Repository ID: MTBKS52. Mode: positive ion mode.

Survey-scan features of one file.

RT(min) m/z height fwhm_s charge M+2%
11.46 130.967 1.4e1 10 - -
11.46 279.125 9.1e0 5 - -
11.47 497.314 4.5e1 6 - -
11.47 633.212 3.5e1 4 - -
11.47 527.241 2.9e1 5 - -
11.47 113.019 1.7e1 12 - -
11.47 431.204 8.8e0 7 - -
11.48 113.967 3.8e1 19 - -
11.48 539.316 1.6e1 4 - -
11.48 1051.618 1.5e1 5 - -
11.48 577.258 9.1e0 6 - -
11.49 261.231 5.7e1 5 - -
11.49 336.272 5.2e1 4 - -
11.49 993.616 1.5e1 4 - -
11.50 597.315 5.8e1 12 - -
11.50 288.634 1.5e1 5 - -
11.51 546.368 5.7e1 4 - -
11.51 538.308 4.9e1 9 - -
11.51 569.254 3.1e1 5 - -
11.51 141.003 1.9e1 4 - -
11.51 581.285 1.7e1 4 - -
11.51 201.013 1.0e1 8 - -
11.52 508.274 1.3e1 3 - -
11.52 1074.562 8.9e0 4 - -
11.53 610.238 1.3e1 6 - -
11.53 336.267 4.1e1 7 - -
11.53 480.312 3.6e1 5 - -
11.53 497.320 3.4e1 4 - -
11.53 635.216 1.9e1 7 - -
11.54 571.248 1.2e1 8 - -
11.55 553.272 1.2e1 5 - -
11.55 145.954 1.2e1 4 - -
11.55 599.312 9.1e0 4 - -
11.56 453.263 1.6e1 4 - -
11.56 469.125 1.6e1 4 - -
11.56 287.642 1.0e1 5 - -
11.56 544.254 9.1e0 3 - -
11.57 334.258 1.9e1 3 - -
11.57 243.215 1.2e1 4 - -
11.57 229.055 1.2e1 5 - -
11.58 100.511 3.1e1 19 - -
11.58 412.222 2.0e1 3 - -
11.58 527.247 2.5e1 6 - -
11.58 143.963 2.5e1 16 - -
11.58 471.165 1.5e1 6 - -
11.59 101.074 1.5e1 10 - -
11.60 488.258 4.7e1 9 - -
11.60 507.282 4.4e1 4 - -
11.60 619.274 2.2e1 4 - -
11.61 184.988 2.5e1 7 - -
11.61 128.957 1.7e1 8 - -
11.61 633.216 1.2e1 3 - -
11.61 287.631 1.1e1 4 - -
11.61 596.321 1.0e1 3 - -
11.62 111.525 2.6e1 14 - -
11.62 130.967 1.3e1 6 - -
11.63 139.990 3.2e1 3 - -
11.64 354.285 3.1e1 3 - -
11.64 110.023 2.7e1 10 - -
11.64 515.319 1.0e1 4 - -
11.65 632.191 8.1e0 6 - -
11.65 102.132 8.1e0 11 - -
11.66 141.963 5.6e1 11 - -
11.67 529.258 2.7e1 4 - -
11.67 112.520 1.5e1 27 - -
11.68 158.966 2.8e1 9 - -
11.68 280.241 2.7e1 6 - -
11.68 635.212 2.4e1 4 - -
11.69 115.972 2.0e1 15 - -
11.69 454.298 1.5e1 5 - -
11.70 489.263 5.5e1 6 - -
11.70 155.001 2.2e1 5 - -
11.70 253.057 1.5e1 4 - -
11.72 128.954 3.1e1 6 - -
11.72 465.271 1.7e1 4 - -
11.72 355.289 1.0e1 6 - -
11.72 487.152 1.0e1 4 - -
11.72 271.063 8.1e0 4 - -
11.74 497.340 3.5e1 5 - -
11.74 597.316 3.3e1 7 - -
11.75 491.180 1.2e1 3 - -
11.75 156.990 8.9e0 3 - -
11.75 102.091 8.1e0 4 - -
11.75 537.305 4.1e1 4 - -
11.75 471.253 3.6e1 10 - -
11.76 111.525 2.2e1 3 - -
11.77 143.966 3.1e1 3 - -
11.77 487.171 1.7e1 4 - -
11.78 336.272 3.7e1 14 - -
11.78 140.994 1.8e1 6 - -
11.78 486.158 9.1e0 5 - -
11.78 456.244 8.1e0 3 - -
11.78 142.998 8.1e0 4 - -
11.79 415.232 3.2e1 8 - -
11.80 169.985 7.8e0 4 - -
11.80 182.982 2.7e1 4 - -
11.80 455.213 1.4e1 4 - -
11.81 143.962 3.0e1 6 - -
11.81 338.290 9.9e0 7 - -
11.83 434.248 2.1e1 7 - -
11.83 141.000 2.0e1 3 - -
11.84 865.457 1.1e1 4 - -
11.84 459.334 1.0e1 7 - -
11.84 101.074 9.9e0 8 - -
11.86 507.282 3.2e1 7 - -
11.86 184.993 3.2e1 6 - -
11.86 455.232 1.9e1 5 - -
11.86 555.414 1.2e1 7 - -
11.87 115.968 2.0e1 10 - -
11.87 616.466 1.6e1 5 - -
11.88 556.449 1.1e1 6 - -
11.89 141.001 2.0e1 4 - -
11.89 511.401 1.8e1 4 - -
11.89 156.973 8.1e0 6 - -
11.90 471.266 1.4e1 3 - -
11.91 485.397 3.6e1 6 - -
11.91 467.364 3.5e1 7 - -
11.91 155.002 1.8e1 5 - -
11.91 130.974 1.2e1 4 - -
11.92 498.409 4.5e1 3 - -
11.92 277.226 8.1e0 3 - -
11.93 291.264 5.6e1 6 1 -
11.93 402.299 4.1e1 5 - -
11.93 455.386 2.5e1 6 - -
11.93 140.995 1.7e1 7 - -
11.93 145.963 1.4e1 8 - -
11.95 151.101 1.0e1 4 - -
11.96 512.406 1.9e1 5 - -
11.96 128.955 1.6e1 8 - -
11.96 435.228 9.1e0 5 - -
11.97 468.397 4.5e1 5 - -
11.97 572.439 2.9e1 5 - -
11.97 446.322 2.3e1 7 - -
11.97 468.390 4.6e1 9 - -
11.97 586.444 1.4e1 5 - -
11.97 534.355 9.1e0 6 - -
11.98 113.969 3.6e1 27 - -
11.98 411.358 2.7e1 4 - -
12.00 402.303 3.9e1 5 - -
12.00 381.349 2.9e1 10 - -
12.00 352.314 2.8e1 5 - -
12.00 434.244 2.6e1 6 - -
12.00 542.427 2.4e1 7 - -
12.00 489.158 2.3e1 10 - -
12.00 322.305 2.3e1 6 - -
12.01 184.995 2.9e1 9 - -
12.01 529.417 1.6e1 7 - -
12.02 489.272 4.7e1 6 - -
12.02 165.991 1.1e1 7 - -
12.02 100.013 1.2e1 5 - -
12.03 507.272 2.0e1 4 - -
12.03 417.251 9.9e0 7 - -
12.04 393.327 3.3e1 8 - -
12.04 261.232 2.7e1 9 - -
12.04 113.017 2.2e1 12 - -
12.05 277.190 5.0e1 13 - -
12.05 394.351 3.2e1 8 - -
12.06 349.304 4.5e1 9 - -
12.06 597.318 2.6e1 10 - -
12.06 586.461 1.1e1 4 - -
12.07 117.965 8.1e0 9 - -
12.08 113.970 3.4e1 11 - -
12.08 441.368 2.9e1 5 - -
12.09 436.293 1.2e1 7 - -
12.09 156.990 1.0e1 3 - -
12.10 349.297 4.3e1 10 - -
12.10 128.952 1.1e1 5 - -
12.10 130.972 1.0e1 6 - -
12.11 528.415 4.5e1 8 - -
12.11 415.220 2.9e1 4 - -
12.11 488.377 1.7e1 3 - -
12.11 154.969 1.1e1 4 - -
12.12 110.022 3.2e1 35 - -
12.12 112.523 2.0e1 5 - -
12.12 529.429 1.8e1 4 - -
12.12 142.991 8.1e0 4 - -
12.13 415.316 5.4e1 11 - -
12.13 139.993 4.2e1 5 - -
12.13 137.965 1.5e1 6 - -
12.13 349.304 5.1e1 4 - -
12.13 128.962 1.5e1 7 - -
12.13 455.392 1.4e1 4 - -
12.14 101.074 1.0e1 4 - -
12.15 424.363 5.8e1 5 - -
12.15 468.399 4.5e1 10 - -
12.15 488.367 1.5e1 8 - -
12.15 416.318 1.0e1 6 - -
12.16 523.363 5.1e1 9 - -
12.16 305.276 1.9e1 5 - -
12.16 481.373 1.3e1 3 - -
12.17 423.345 4.1e1 4 - -
12.17 322.301 2.1e1 10 - -
12.17 438.385 1.6e1 6 - -
12.17 145.960 1.5e1 8 - -
12.18 117.966 1.1e1 4 - -
12.18 138.979 9.4e0 3 - -
12.19 446.328 2.1e1 7 - -
12.19 141.961 4.6e1 4 - -
12.19 371.285 3.9e1 11 - -
12.19 291.256 2.3e1 3 - -
12.19 597.316 1.5e1 6 - -
12.20 113.017 1.9e1 4 - -
12.20 128.956 1.6e1 6 - -
12.21 137.969 1.2e1 5 - -
12.22 139.990 3.5e1 12 - -
12.22 223.993 1.7e1 3 - -
12.23 115.968 2.2e1 13 - -
12.23 100.014 1.4e1 13 - -
12.24 459.336 1.8e1 3 - -
12.25 140.958 7.3e0 4 - -
12.26 113.968 3.7e1 25 - -
12.26 436.273 9.1e0 3 - -
12.27 113.020 1.7e1 5 - -
12.27 321.195 1.0e1 4 - -
12.28 337.283 1.3e1 5 - -
12.28 437.351 1.3e1 6 - -
12.28 101.512 8.1e0 4 - -
12.29 115.965 2.4e1 6 - -
12.29 201.014 1.3e1 8 - -
12.29 337.272 1.1e1 5 - -
12.29 576.413 8.1e0 4 - -
12.30 158.004 7.5e0 3 - -
12.30 579.298 3.2e1 4 - -
12.30 241.889 2.1e1 5 - -
12.30 125.971 8.1e0 4 - -
12.30 444.334 8.1e0 4 - -
12.31 165.992 1.2e1 4 - -
12.34 140.997 1.9e1 4 - -
12.35 327.254 1.8e1 5 - -
12.35 243.895 1.6e1 6 - -
12.35 313.903 8.7e0 6 - -
12.36 139.991 4.6e1 7 - -
12.36 349.293 1.9e1 4 - -
12.36 155.011 1.1e1 6 - -
12.37 111.523 3.2e1 27 - -
12.37 113.020 1.9e1 7 - -
12.38 186.982 3.0e1 5 - -
12.39 101.073 1.2e1 4 - -
12.40 416.230 9.1e0 4 - -
12.41 184.991 4.1e1 15 - -
12.41 100.013 1.7e1 11 - -
12.41 128.959 1.6e1 7 - -
12.41 117.964 1.0e1 4 - -
12.41 433.239 3.2e1 5 - -
12.41 524.372 2.2e1 3 - -
12.42 101.509 1.1e1 5 - -
12.43 433.249 2.5e1 5 - -
12.43 158.007 9.1e0 6 - -
12.45 480.309 2.0e1 4 - -
12.45 557.470 1.1e1 4 - -
12.45 394.366 9.1e0 3 - -
12.46 468.400 2.3e1 5 - -
12.46 130.973 1.3e1 3 - -
12.46 143.963 3.4e1 8 - -
12.46 140.999 3.0e1 10 - -
12.46 556.449 2.8e1 9 - -
12.46 113.017 2.3e1 7 - -
12.48 141.965 5.3e1 9 - -
12.48 165.989 1.7e1 6 - -
12.49 140.958 9.3e0 7 - -
12.49 154.966 9.1e0 3 - -
12.51 182.971 2.9e1 5 - -
12.51 561.417 1.8e1 6 - -
12.52 102.094 1.2e1 8 - -
12.52 110.519 8.1e0 5 - -
12.53 110.021 3.6e1 19 - -
12.53 562.402 8.1e0 6 - -
12.54 473.352 3.8e1 8 - -
12.54 495.395 2.1e1 5 - -
12.55 556.456 2.8e1 5 - -
12.55 144.981 1.4e1 6 - -
12.57 523.360 3.4e1 2 - -
12.57 159.970 1.1e1 3 - -
12.58 178.995 1.1e1 3 - -
12.59 468.396 5.1e1 8 - -
12.59 165.992 1.7e1 12 - -
12.59 154.994 1.2e1 4 - -
12.59 125.969 1.2e1 3 - -
12.60 335.257 2.9e1 5 - -
12.60 451.365 2.1e1 7 - -
12.60 243.897 1.6e1 3 - -
12.60 279.165 1.1e1 4 - -
12.60 137.971 1.1e1 5 - -
12.61 184.990 4.8e1 12 - -
12.61 523.369 3.0e1 2 - -
12.61 556.440 2.2e1 4 - -
12.61 154.969 1.2e1 7 - -
12.62 149.026 2.6e1 2 - -
12.62 114.018 1.0e1 6 - -
12.62 112.960 8.7e0 5 - -
12.62 111.521 3.5e1 4 - -
12.62 433.241 1.3e1 4 - -
12.63 112.520 2.9e1 28 - -
12.63 100.011 8.1e0 2 - -
12.64 241.892 2.0e1 6 - -
12.64 142.989 1.2e1 5 - -
12.66 340.370 2.0e1 4 - -
12.67 407.342 2.7e1 5 - -
12.68 101.076 1.9e1 3 - -
12.68 469.405 1.7e1 9 - -
12.68 473.353 5.2e1 5 - -
12.69 408.367 2.5e1 4 - -
12.69 158.967 2.4e1 8 - -
12.70 512.420 3.0e1 8 - -
12.70 140.960 9.3e0 6 - -
12.71 468.397 4.8e1 9 - -
12.71 491.288 3.3e1 4 - -
12.71 113.967 3.0e1 3 - -
12.71 241.897 1.9e1 4 - -
12.71 415.224 1.0e1 5 - -
12.72 138.976 1.0e1 7 - -
12.73 473.338 5.2e1 8 - -
12.73 438.392 1.6e1 5 - -
12.73 117.966 1.0e1 9 - -
12.73 509.291 4.8e1 12 - -
12.73 101.510 1.1e1 6 - -
12.74 184.994 3.5e1 4 - -
12.74 424.362 2.2e1 5 - -
12.74 565.210 1.6e1 9 - -
12.75 130.970 1.0e1 3 - -
12.75 201.014 8.1e0 5 - -
12.76 474.359 1.7e1 4 - -
12.76 313.921 1.0e1 3 - -
12.77 125.969 9.7e0 9 - -
12.78 451.382 2.3e1 6 - -
12.78 489.275 1.6e1 8 - -
12.79 113.021 2.7e1 8 - -
12.79 155.973 8.1e0 8 - -
12.79 184.989 4.2e1 3 - -
12.79 407.345 3.7e1 18 - -
12.79 115.968 2.5e1 14 - -
12.79 113.016 2.2e1 4 - -
12.80 143.965 5.2e1 13 - -
12.80 424.378 3.0e1 8 - -
12.80 149.031 1.3e1 10 - -
12.81 408.370 2.3e1 4 - -
12.81 223.994 1.7e1 10 - -
12.81 101.072 9.1e0 5 - -
12.82 492.280 1.5e1 4 - -
12.84 139.993 5.8e1 34 - -
12.84 340.370 1.4e1 3 - -
12.84 385.298 4.7e1 6 - -
12.84 113.968 3.0e1 7 - -
12.84 138.980 9.1e0 4 - -
12.85 112.518 2.6e1 7 - -
12.85 430.337 2.1e1 7 - -
12.85 128.961 1.2e1 6 - -
12.86 156.996 1.2e1 7 - -
12.87 243.894 2.1e1 3 - -
12.87 101.075 1.9e1 5 - -
12.88 110.020 2.9e1 20 - -
12.89 363.320 3.6e1 7 - -
12.89 364.339 1.5e1 3 - -
12.89 185.999 8.6e0 3 - -
12.90 424.367 2.7e1 5 - -
12.90 100.014 1.7e1 16 - -
12.90 158.969 2.2e1 8 - -
12.90 224.001 1.8e1 5 - -
12.91 451.379 1.2e1 5 - -
12.91 614.480 1.1e1 9 - -
12.94 341.275 2.0e1 12 - -
12.94 154.968 1.5e1 2 - -
12.94 430.326 1.5e1 5 - -
12.95 408.373 2.4e1 6 - -
12.95 165.991 1.7e1 6 - -
12.95 678.469 1.3e1 3 - -
12.95 178.995 1.2e1 5 - -
12.97 223.995 2.2e1 13 - -
12.97 145.964 1.7e1 8 - -
12.98 385.300 3.6e1 6 1 -
12.98 341.268 2.0e1 5 - -
12.99 429.329 4.1e1 6 - -
12.99 142.991 1.5e1 8 - -
12.99 138.982 1.0e1 6 - -
13.00 363.321 2.7e1 4 - -
13.01 186.987 2.4e1 5 - -
13.01 156.994 9.8e0 5 - -
13.01 722.507 8.1e0 7 - -
13.02 128.954 9.1e0 6 - -
13.03 435.253 3.2e1 4 - -
13.03 158.965 1.8e1 10 - -
13.03 465.719 1.0e1 4 - -
13.04 263.243 3.5e1 8 - -
13.04 182.969 2.7e1 6 - -
13.04 113.968 2.4e1 9 - -
13.04 101.076 1.6e1 11 - -
13.06 319.283 9.1e0 6 - -
13.06 154.971 1.5e1 4 - -
13.06 549.424 1.3e1 7 - -
13.07 873.522 1.3e1 3 - -
13.08 184.994 4.6e1 9 - -
13.08 531.392 2.3e1 5 - -
13.08 433.239 9.8e0 4 - -
13.09 436.259 1.5e1 7 - -
13.09 101.510 1.1e1 10 - -
13.10 575.416 1.1e1 5 - -
13.10 614.497 9.1e0 4 - -
13.10 138.982 8.1e0 5 - -
13.12 141.001 3.0e1 8 - -
13.12 385.293 2.5e1 5 - -
